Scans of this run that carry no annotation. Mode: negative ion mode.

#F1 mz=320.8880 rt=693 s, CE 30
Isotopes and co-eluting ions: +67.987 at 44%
* (146.9608,100%)

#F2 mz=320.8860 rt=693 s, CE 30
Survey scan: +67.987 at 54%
* (146.9612,100%)

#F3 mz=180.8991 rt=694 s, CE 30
* (165.8290,100%)

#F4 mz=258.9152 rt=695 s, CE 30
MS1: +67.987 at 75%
* (102.9478,100%)

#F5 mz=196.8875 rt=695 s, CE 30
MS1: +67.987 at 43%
* (152.8970,100%)

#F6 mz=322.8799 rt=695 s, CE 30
* (102.9477,100%)

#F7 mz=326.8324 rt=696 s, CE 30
* (136.9083,100%)
* (146.9370,61%)

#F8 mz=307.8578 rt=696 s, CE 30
* (114.6649,57%)
* (129.8806,100%)

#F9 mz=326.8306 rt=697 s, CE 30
* (146.9373,100%)

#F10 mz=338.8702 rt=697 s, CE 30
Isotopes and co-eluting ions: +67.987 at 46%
* (174.8790,100%)

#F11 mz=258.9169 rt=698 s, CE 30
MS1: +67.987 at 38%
* (102.9480,100%)

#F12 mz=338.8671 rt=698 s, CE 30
* (102.9482,73%)
* (130.8867,100%)

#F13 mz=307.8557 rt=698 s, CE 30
* (129.8802,100%)

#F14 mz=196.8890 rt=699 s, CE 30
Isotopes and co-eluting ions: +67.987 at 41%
* (152.8945,100%)

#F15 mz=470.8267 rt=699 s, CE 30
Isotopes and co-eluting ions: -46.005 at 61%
* (204.8881,100%)

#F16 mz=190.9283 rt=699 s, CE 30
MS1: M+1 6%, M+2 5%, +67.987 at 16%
* (100.9325,86%)
* (102.9483,100%)

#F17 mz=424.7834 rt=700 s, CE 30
* (206.8526,100%)

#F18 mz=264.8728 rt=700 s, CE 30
* (152.8941,100%)

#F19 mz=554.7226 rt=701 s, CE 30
* (352.7950,100%)

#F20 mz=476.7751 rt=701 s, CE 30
* (218.8663,100%)

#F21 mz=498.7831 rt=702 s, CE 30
* (146.9389,100%)

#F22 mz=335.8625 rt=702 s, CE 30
* (102.9488,100%)

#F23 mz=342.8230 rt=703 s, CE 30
* (152.8940,100%)
* (208.8396,40%)

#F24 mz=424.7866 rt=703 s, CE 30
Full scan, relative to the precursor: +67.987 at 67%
* (206.8499,100%)

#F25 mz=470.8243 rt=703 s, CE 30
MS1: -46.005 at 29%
* (144.9452,71%)
* (146.9353,100%)

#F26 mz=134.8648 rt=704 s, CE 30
* (134.0617,100%)

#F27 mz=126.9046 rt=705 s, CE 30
* (126.9071,100%)

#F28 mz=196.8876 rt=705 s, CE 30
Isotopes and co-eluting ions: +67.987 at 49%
* (129.4104,40%)
* (152.8945,100%)

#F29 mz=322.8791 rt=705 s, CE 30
* (102.9476,100%)
* (146.9384,66%)

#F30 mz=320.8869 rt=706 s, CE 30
* (130.9651,100%)

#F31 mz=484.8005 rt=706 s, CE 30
* (146.9383,100%)
* (218.8631,90%)

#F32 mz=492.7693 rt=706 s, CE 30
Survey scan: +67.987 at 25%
* (125.5913,100%)

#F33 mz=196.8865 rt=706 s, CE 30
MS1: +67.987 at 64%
* (152.8944,100%)

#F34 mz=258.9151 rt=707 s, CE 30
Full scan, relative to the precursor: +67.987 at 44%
* (102.9481,100%)

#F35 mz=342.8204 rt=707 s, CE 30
* (152.8943,100%)
* (208.8408,48%)
* (221.4093,11%)

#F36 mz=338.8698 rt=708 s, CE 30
* (102.9480,100%)

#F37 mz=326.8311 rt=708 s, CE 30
* (102.9487,54%)
* (136.9102,100%)

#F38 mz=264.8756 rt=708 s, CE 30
* (152.8950,100%)

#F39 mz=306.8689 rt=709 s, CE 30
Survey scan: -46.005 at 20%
* (100.9524,100%)
* (102.9492,62%)

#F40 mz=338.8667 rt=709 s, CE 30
* (102.9482,100%)
* (174.8816,43%)

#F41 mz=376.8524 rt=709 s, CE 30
* (174.8769,87%)
* (218.8681,100%)
* (258.8185,51%)

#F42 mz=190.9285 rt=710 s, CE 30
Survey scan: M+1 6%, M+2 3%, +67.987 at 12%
* (100.9332,100%)
* (102.9486,72%)

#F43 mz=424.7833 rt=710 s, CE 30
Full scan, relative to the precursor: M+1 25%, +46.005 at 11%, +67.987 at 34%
* (206.8477,81%)
* (222.8436,91%)
* (250.8397,100%)

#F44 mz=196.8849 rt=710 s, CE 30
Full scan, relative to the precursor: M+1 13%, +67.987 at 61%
* (152.8948,100%)

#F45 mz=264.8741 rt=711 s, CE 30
* (152.8983,100%)

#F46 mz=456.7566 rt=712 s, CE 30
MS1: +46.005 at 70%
* (262.8036,100%)

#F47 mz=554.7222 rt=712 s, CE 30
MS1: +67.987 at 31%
* (352.8003,100%)

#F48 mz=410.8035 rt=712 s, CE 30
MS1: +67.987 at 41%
* (240.8508,100%)

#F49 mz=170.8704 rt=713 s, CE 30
* (161.0578,100%)

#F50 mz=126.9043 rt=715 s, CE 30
* (126.9057,100%)

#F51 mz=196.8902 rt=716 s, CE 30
* (152.8953,100%)

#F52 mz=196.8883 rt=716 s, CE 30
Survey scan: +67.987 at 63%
* (152.8947,100%)

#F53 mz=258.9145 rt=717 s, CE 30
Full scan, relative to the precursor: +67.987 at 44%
* (102.9482,100%)

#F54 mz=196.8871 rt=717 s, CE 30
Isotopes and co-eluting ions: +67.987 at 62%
* (152.8941,100%)

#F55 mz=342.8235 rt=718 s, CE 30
* (152.9014,76%)
* (208.8396,100%)

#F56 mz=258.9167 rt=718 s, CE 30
* (102.9482,100%)

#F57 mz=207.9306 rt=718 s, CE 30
* (101.9399,100%)

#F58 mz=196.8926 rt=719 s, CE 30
* (108.5890,38%)
* (152.8951,100%)

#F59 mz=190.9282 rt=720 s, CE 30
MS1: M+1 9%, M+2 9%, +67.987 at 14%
* (100.9321,100%)
* (102.9477,94%)

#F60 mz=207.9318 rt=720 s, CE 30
* (104.6844,100%)

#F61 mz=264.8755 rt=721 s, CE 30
* (152.8988,100%)

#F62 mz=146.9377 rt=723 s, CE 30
* (110.0868,100%)

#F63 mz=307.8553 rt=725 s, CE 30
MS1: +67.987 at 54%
* (101.9394,89%)
* (129.8789,86%)
* (145.8716,100%)

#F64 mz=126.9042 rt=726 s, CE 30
* (126.9040,100%)

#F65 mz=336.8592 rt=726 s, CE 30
* (102.9476,100%)

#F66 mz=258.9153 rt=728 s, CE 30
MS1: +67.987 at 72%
* (102.9483,100%)

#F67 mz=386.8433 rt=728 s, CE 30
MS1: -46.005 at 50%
* (206.8493,100%)

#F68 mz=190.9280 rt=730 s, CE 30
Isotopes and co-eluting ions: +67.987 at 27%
* (100.9327,47%)
* (102.9491,100%)

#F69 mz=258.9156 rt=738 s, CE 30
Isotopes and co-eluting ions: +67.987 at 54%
* (102.9487,100%)

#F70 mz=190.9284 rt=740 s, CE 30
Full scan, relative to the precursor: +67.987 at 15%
* (100.9329,100%)

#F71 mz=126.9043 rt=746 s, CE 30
* (126.9040,100%)

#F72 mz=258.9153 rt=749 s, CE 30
* (102.9489,100%)
* (146.4090,22%)

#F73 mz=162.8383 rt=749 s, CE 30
* (145.8906,100%)

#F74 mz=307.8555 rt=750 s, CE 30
* (129.8808,100%)

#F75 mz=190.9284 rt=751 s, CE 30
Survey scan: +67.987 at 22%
* (102.9489,100%)
* (135.9124,60%)

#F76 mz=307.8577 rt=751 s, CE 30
* (244.5821,100%)

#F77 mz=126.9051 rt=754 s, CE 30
* (126.9038,100%)

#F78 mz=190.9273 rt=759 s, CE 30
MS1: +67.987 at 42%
* (179.8778,100%)

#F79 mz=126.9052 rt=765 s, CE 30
* (126.9066,100%)

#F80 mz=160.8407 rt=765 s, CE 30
* (120.0600,100%)

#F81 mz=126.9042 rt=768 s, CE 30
* (126.9048,100%)

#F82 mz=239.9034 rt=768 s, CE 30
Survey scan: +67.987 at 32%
* (140.6632,100%)

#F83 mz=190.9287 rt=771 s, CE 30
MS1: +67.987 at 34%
* (153.5321,100%)

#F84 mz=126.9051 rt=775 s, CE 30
* (126.9060,100%)

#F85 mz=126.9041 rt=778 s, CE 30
* (126.9065,100%)

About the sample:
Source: Ipomoea batatas
MS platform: Shimadzu LCMS-9030
Study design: Leaf metabolite profiles of four sweet potato cultivars grown in a randomized block trial in South Africa were compared by untargeted LC-MS. The aim was to find biochemical differences between cultivars.
Sample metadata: strain: Jane; method: reversed-phase C18, negative mode, Shimadzu LCMS-9030 qTOF; extract: 80% methanol; material: leaves; number: 2
Project: Metabolomic profiles of sweet potato (Ipomoea batatas) cultivars: Insights into biochemical differences
